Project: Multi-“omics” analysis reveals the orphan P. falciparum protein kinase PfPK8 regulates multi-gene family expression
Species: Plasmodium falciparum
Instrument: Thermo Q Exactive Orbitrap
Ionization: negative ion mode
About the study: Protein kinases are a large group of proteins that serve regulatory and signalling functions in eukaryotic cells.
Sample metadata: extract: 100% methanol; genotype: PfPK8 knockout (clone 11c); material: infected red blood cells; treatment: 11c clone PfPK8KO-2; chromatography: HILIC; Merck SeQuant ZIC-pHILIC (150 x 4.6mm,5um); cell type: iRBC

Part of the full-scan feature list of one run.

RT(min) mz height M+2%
11.86 184.968 5.3e4 -
11.88 181.072 3.9e5 -
11.88 378.098 1.5e5 -
11.88 233.066 1.1e5 -
11.88 247.081 8.2e4 -
11.88 473.312 7.4e4 -
11.88 246.109 6.0e4 -
11.89 166.023 1.3e5 -
11.89 337.105 1.2e5 -
11.89 144.976 1.2e5 -
11.89 168.050 7.2e4 -
11.89 761.479 5.1e4 -
11.91 287.052 4.2e5 -
11.91 718.306 1.3e5 -
11.91 243.063 5.0e4 -
11.98 96.970 4.3e5 -
11.99 136.033 5.6e4 -
12.01 197.808 2.2e5 -
12.01 195.811 1.6e5 -
12.01 359.157 1.3e5 -
12.03 98.967 3.7e5 -
12.03 112.994 1.5e5 -
12.03 378.134 8.2e4 -
12.03 91.022 5.2e4 -
12.08 251.115 4.3e5 -
12.09 224.013 6.6e4 -
12.11 92.928 1.9e5 -
12.11 167.837 5.6e4 -
12.11 118.952 5.0e4 -
12.14 808.119 2.3e5 12
12.14 112.979 9.2e4 -
12.14 169.834 7.3e4 -
12.16 94.980 2.7e5 -
12.16 504.210 1.3e5 -
12.16 403.556 1.1e5 -
12.16 771.433 4.6e4 -
12.17 531.255 1.5e5 -
12.17 254.698 5.4e4 -
12.17 830.100 4.8e4 -
12.19 199.805 3.3e5 -
